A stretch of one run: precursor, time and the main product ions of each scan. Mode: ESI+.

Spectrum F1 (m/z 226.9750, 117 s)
m/z (Th) | I
84.0796 | 5
90.9740 | 16
198.9801 | 50
216.9907 | 100
226.9750 | 5

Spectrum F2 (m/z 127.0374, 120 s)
m/z (Th) | I
54.0343 | 6
56.0499 | 7
82.0282 | 8
84.0432 | 30
109.0357 | 26
110.0197 | 100

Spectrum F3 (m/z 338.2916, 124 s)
m/z (Th) | I
72.0809 | 4
84.0796 | 7
85.0748 | 22
98.0922 | 12
114.0881 | 13
176.0659 | 8
198.1602 | 100
338.2915 | 75

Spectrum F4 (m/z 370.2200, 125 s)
m/z (Th) | I
58.0655 | 55
70.0653 | 80
84.0796 | 11
101.1022 | 99
112.0716 | 100
114.0265 | 5
114.0881 | 24
142.0248 | 12
143.1180 | 5
155.1180 | 5
157.1337 | 45
169.1337 | 7
212.1758 | 71
214.0935 | 17
370.2200 | 5

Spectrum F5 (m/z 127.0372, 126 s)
m/z (Th) | I
54.0343 | 6
56.0499 | 6
81.0330 | 5
82.0282 | 9
84.0432 | 32
109.0245 | 11
109.0357 | 26
110.0197 | 100

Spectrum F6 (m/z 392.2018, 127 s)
m/z (Th) | I
58.0655 | 72
70.0654 | 100
82.0646 | 6
84.0797 | 15
86.0952 | 6
101.1023 | 68
112.0717 | 90
143.1181 | 5
155.1180 | 5
212.1759 | 47
222.1579 | 31
234.1579 | 69
392.2019 | 26

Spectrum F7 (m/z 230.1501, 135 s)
m/z (Th) | I
58.0655 | 9
70.0653 | 6
72.0446 | 5
84.0432 | 7
100.0713 | 100
114.0881 | 12
115.0833 | 8
198.1602 | 5
213.1598 | 4

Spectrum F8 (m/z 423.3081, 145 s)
m/z (Th) | I
72.0809 | 3
100.0713 | 25
114.0880 | 9
140.0818 | 61
171.1491 | 4
180.1130 | 4
198.1600 | 3
253.1658 | 32
310.2237 | 4
423.3077 | 100

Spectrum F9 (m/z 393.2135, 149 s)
m/z (Th) | I
86.0952 | 10
146.0713 | 39
214.1338 | 8
231.1604 | 100
393.2131 | 8

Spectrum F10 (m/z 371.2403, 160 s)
m/z (Th) | I
118.0827 | 100
167.1178 | 5
194.1288 | 18
195.1128 | 24
254.1611 | 75

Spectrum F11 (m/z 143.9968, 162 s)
m/z (Th) | I
55.0182 | 7
70.0652 | 12
84.9584 | 8
98.0557 | 100
114.9528 | 4
116.9685 | 20

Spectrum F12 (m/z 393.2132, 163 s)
m/z (Th) | I
86.0952 | 10
146.0713 | 40
214.1338 | 9
231.1604 | 100
393.2131 | 8

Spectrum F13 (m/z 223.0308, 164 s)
m/z (Th) | I
73.0285 | 4
102.9203 | 6
118.9179 | 7
136.0618 | 100
136.9311 | 21
137.0652 | 7
154.9416 | 24
172.9522 | 12
189.1022 | 13
192.9575 | 5
212.0245 | 12
223.0308 | 6

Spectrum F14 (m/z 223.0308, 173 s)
m/z (Th) | I
73.0285 | 7
114.0880 | 7
118.9180 | 9
136.0618 | 100
136.9311 | 24
137.0651 | 7
147.0917 | 10
154.9417 | 24
172.9523 | 14
203.0192 | 5
206.1286 | 5
212.0246 | 9
214.0254 | 5
223.0309 | 6

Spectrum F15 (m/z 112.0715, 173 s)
m/z (Th) | I
56.0498 | 5
70.0653 | 100
70.9420 | 11
84.0795 | 4
112.0716 | 94

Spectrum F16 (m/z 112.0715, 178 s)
m/z (Th) | I
70.0653 | 100
70.9419 | 12
88.9504 | 4
112.0716 | 60

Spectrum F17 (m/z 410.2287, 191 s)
m/z (Th) | I
86.0952 | 100
216.1496 | 75
410.2285 | 14

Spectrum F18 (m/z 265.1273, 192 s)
m/z (Th) | I
98.9711 | 3
122.0686 | 2
163.0842 | 14
178.0951 | 6
191.0452 | 6
195.1104 | 2
205.1312 | 3
221.1452 | 5
222.1214 | 2
233.1009 | 44
265.1271 | 100

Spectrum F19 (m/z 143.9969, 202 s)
m/z (Th) | I
99.0220 | 9
113.0252 | 100
114.0339 | 12
126.0354 | 83

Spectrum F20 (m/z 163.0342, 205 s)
m/z (Th) | I
55.0546 | 6
57.0702 | 12
62.9820 | 100
84.9585 | 8
89.0578 | 9
139.9822 | 8
163.0341 | 78

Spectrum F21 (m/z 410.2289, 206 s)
m/z (Th) | I
86.0952 | 100
163.0615 | 6
216.1496 | 78
410.2287 | 15

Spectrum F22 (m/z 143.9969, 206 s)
m/z (Th) | I
65.0388 | 4
84.9585 | 7
98.0557 | 7
98.0669 | 5
99.0219 | 7
113.0252 | 100
114.0340 | 5
116.9685 | 11
126.0354 | 83

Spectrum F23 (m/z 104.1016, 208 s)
m/z (Th) | I
58.0655 | 28
60.0811 | 28
78.9970 | 2
97.0034 | 4
104.1016 | 100

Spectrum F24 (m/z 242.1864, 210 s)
m/z (Th) | I
72.0809 | 4
85.0748 | 6
114.0881 | 8
129.1004 | 13
198.1601 | 39
242.1863 | 100

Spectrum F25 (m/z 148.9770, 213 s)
m/z (Th) | I
55.9912 | 17
62.9841 | 16
65.0389 | 55
66.0710 | 15
66.9927 | 17
67.0545 | 22
86.0952 | 52
87.0979 | 20
93.0665 | 36
107.9012 | 29
121.0257 | 100
121.0372 | 23
123.0857 | 18
124.9710 | 17
129.9940 | 16
134.8768 | 17
135.0812 | 21

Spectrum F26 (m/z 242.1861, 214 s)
m/z (Th) | I
72.0809 | 4
85.0748 | 7
114.0880 | 10
129.1004 | 15
198.1601 | 47
242.1862 | 100

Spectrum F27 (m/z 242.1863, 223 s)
m/z (Th) | I
72.0809 | 4
85.0748 | 9
99.0873 | 2
114.0880 | 13
129.1003 | 18
198.1600 | 58
242.1862 | 100

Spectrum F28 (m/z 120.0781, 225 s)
m/z (Th) | I
91.0516 | 5
93.0665 | 11
103.0489 | 48
120.0781 | 100

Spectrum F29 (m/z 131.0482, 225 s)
m/z (Th) | I
71.9294 | 54
72.0809 | 19
72.9372 | 19
89.9372 | 80
90.9450 | 6
103.0489 | 100
107.9456 | 58
114.0880 | 21
125.9591 | 25

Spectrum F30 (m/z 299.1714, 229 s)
m/z (Th) | I
100.0712 | 93
114.0880 | 5
131.0442 | 17
169.1335 | 100
299.1711 | 6

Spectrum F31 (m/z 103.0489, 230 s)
m/z (Th) | I
53.0390 | 19
56.9651 | 3
71.9520 | 4
77.0386 | 3
84.9584 | 60
85.0272 | 4
86.0951 | 8
95.0456 | 13
103.0489 | 100

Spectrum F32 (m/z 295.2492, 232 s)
m/z (Th) | I
69.0700 | 5
72.0809 | 10
86.0951 | 43
97.0718 | 24
114.0880 | 26
133.0750 | 100
182.1651 | 5
210.1600 | 32
295.2492 | 96

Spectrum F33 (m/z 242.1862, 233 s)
m/z (Th) | I
72.0445 | 2
72.0809 | 4
85.0748 | 7
99.0873 | 2
100.0713 | 2
114.0880 | 8
129.1003 | 13
198.1600 | 43
242.1862 | 100

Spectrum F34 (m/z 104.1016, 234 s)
m/z (Th) | I
58.0655 | 36
60.0811 | 27
78.9971 | 2
97.0034 | 7
104.1017 | 100

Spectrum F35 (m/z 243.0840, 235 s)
m/z (Th) | I
55.0546 | 4
85.0748 | 6
113.0168 | 100
114.0881 | 7
115.0914 | 6
121.0622 | 20
129.1003 | 8
130.1047 | 9
198.1602 | 8
199.1634 | 39
243.0840 | 67

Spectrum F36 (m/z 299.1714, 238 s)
m/z (Th) | I
100.0713 | 90
131.0442 | 18
169.1335 | 100

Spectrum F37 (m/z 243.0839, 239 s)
m/z (Th) | I
113.0168 | 100
199.1633 | 7
243.0840 | 66

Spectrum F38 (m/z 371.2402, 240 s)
m/z (Th) | I
118.0828 | 98
194.1288 | 6
195.1128 | 56
254.1611 | 100

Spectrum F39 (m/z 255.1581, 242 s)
m/z (Th) | I
70.0653 | 5
98.0557 | 5
125.0692 | 6
126.0725 | 5
167.1179 | 5
168.1212 | 16
195.1128 | 19
195.1321 | 9
196.1161 | 100
238.1379 | 5
255.1580 | 11

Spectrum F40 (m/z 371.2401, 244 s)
m/z (Th) | I
118.0828 | 100
194.1288 | 5
195.1128 | 55
254.1611 | 100

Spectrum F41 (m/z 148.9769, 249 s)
m/z (Th) | I
51.9077 | 26
62.0125 | 24
65.0388 | 66
67.9449 | 21
75.9861 | 28
91.0514 | 31
93.0301 | 33
93.0664 | 72
107.9011 | 31
109.0021 | 28
109.8454 | 26
121.0257 | 100
121.0733 | 48
125.0327 | 90
134.0827 | 25

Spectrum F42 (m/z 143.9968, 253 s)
m/z (Th) | I
84.0432 | 100
84.9585 | 9
98.0669 | 4
116.9685 | 22

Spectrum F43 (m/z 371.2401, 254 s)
m/z (Th) | I
118.0828 | 100
194.1288 | 6
195.1128 | 58
254.1611 | 95

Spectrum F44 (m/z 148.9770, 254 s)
m/z (Th) | I
53.0819 | 17
55.0546 | 19
56.0689 | 17
65.0389 | 41
69.9821 | 20
75.9886 | 24
91.0516 | 30
93.0302 | 25
93.0665 | 29
107.9013 | 51
113.8707 | 27
121.0258 | 100
121.0735 | 57
121.0986 | 30
125.0329 | 100

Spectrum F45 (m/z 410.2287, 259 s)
m/z (Th) | I
86.0952 | 100
216.1496 | 84
410.2285 | 15

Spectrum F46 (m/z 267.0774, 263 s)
m/z (Th) | I
70.0653 | 8
84.0795 | 2
84.9585 | 8
114.0880 | 2
176.0556 | 2
179.0815 | 5
203.0790 | 48
267.0774 | 100

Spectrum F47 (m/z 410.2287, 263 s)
m/z (Th) | I
86.0952 | 100
216.1496 | 77
410.2285 | 12

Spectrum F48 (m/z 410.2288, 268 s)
m/z (Th) | I
86.0952 | 100
216.1496 | 81
410.2285 | 13

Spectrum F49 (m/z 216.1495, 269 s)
m/z (Th) | I
53.0390 | 6
69.0700 | 6
84.0796 | 5
86.0951 | 100
142.9963 | 12
160.0228 | 8
216.1495 | 11

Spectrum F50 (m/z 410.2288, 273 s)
m/z (Th) | I
86.0951 | 100
216.1495 | 67
410.2284 | 11

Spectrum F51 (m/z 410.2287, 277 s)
m/z (Th) | I
86.0952 | 100
216.1495 | 94
410.2285 | 14

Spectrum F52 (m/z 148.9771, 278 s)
m/z (Th) | I
57.9564 | 25
59.0160 | 23
62.9328 | 28
65.0388 | 55
66.0166 | 28
68.9225 | 29
93.0665 | 54
103.0488 | 39
107.9013 | 83
121.0258 | 100
121.0622 | 36
130.9655 | 31

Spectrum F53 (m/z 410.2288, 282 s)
m/z (Th) | I
86.0951 | 100
216.1495 | 91
410.2285 | 16

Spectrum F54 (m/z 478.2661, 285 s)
m/z (Th) | I
100.0713 | 53
146.0713 | 45
171.1491 | 19
200.1181 | 44
316.2132 | 100
478.2658 | 6

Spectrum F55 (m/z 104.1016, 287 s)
m/z (Th) | I
58.0655 | 23
60.0811 | 25
78.9970 | 2
97.0034 | 5
104.1016 | 100

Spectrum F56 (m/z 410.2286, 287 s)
m/z (Th) | I
86.0952 | 100
216.1495 | 66
410.2284 | 11

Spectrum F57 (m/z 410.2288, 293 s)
m/z (Th) | I
86.0952 | 100
216.1496 | 84
410.2285 | 15

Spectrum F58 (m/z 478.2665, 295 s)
m/z (Th) | I
100.0713 | 49
146.0713 | 39
171.1492 | 15
200.1182 | 39
316.2133 | 100
478.2658 | 5

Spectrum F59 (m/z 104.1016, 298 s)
m/z (Th) | I
58.0655 | 20
60.0811 | 28
78.9971 | 1
97.0034 | 5
104.1016 | 100

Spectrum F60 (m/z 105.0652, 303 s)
m/z (Th) | I
53.0390 | 8
79.0542 | 32
95.0457 | 5
103.0489 | 23
105.0653 | 100

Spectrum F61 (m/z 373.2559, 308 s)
m/z (Th) | I
118.0828 | 100
169.1335 | 8
197.1285 | 28
256.1768 | 57

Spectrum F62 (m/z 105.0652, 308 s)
m/z (Th) | I
53.0390 | 8
79.0543 | 36
95.0457 | 6
103.0490 | 25
105.0653 | 100

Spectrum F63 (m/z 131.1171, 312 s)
m/z (Th) | I
67.0544 | 5
71.9294 | 78
72.0809 | 20
72.9372 | 27
89.9372 | 100
90.9450 | 7
95.0457 | 5
107.9457 | 75
114.0880 | 16
125.9592 | 31

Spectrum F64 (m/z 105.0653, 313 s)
m/z (Th) | I
53.0390 | 7
79.0542 | 37
95.0457 | 6
103.0489 | 23
105.0653 | 100

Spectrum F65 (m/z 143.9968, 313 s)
m/z (Th) | I
58.9429 | 5
84.0796 | 49
84.9584 | 11
85.0636 | 100
102.0861 | 5
114.9528 | 8
115.9607 | 5
116.9685 | 26
117.9763 | 7

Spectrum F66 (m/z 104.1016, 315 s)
m/z (Th) | I
53.0390 | 1
58.0655 | 20
60.0811 | 27
78.9971 | 2
79.0542 | 2
97.0033 | 5
104.1016 | 100

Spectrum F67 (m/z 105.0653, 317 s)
m/z (Th) | I
53.0390 | 8
79.0543 | 30
95.0457 | 5
103.0489 | 22
105.0653 | 100

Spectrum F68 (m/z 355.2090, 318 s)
m/z (Th) | I
72.0445 | 5
100.0713 | 100
164.0818 | 10
171.1492 | 5
198.1601 | 7
207.0876 | 7
323.1826 | 35
355.2088 | 38

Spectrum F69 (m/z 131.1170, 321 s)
m/z (Th) | I
71.9294 | 85
72.0809 | 17
72.9372 | 28
89.9372 | 100
90.9450 | 9
107.9457 | 87
114.0880 | 21
125.9592 | 42
131.1169 | 4

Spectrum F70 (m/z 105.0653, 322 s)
m/z (Th) | I
53.0390 | 8
77.0387 | 1
79.0543 | 32
95.0457 | 6
103.0490 | 23
105.0653 | 100

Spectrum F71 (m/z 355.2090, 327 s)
m/z (Th) | I
72.0445 | 5
100.0713 | 100
164.0819 | 9
171.1492 | 5
198.1601 | 7
207.0877 | 8
323.1827 | 37
355.2089 | 44

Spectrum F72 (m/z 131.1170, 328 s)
m/z (Th) | I
71.9295 | 77
72.0809 | 21
72.9372 | 26
89.9373 | 100
90.9450 | 6
107.9457 | 87
114.0880 | 22
125.9592 | 45

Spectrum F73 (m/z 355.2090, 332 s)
m/z (Th) | I
72.0445 | 5
100.0713 | 100
164.0819 | 10
171.1492 | 5
198.1600 | 7
207.0876 | 8
323.1826 | 30
355.2087 | 36

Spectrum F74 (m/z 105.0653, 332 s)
m/z (Th) | I
53.0390 | 9
79.0542 | 32
95.0457 | 6
103.0489 | 23
105.0653 | 100

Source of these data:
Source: Caenorhabditis elegans
Acquired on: Q Exactive HF
Material: spent medium (exo-metabolome)
Method: positive ion mode
Genotype: cest-33 mutant
Study: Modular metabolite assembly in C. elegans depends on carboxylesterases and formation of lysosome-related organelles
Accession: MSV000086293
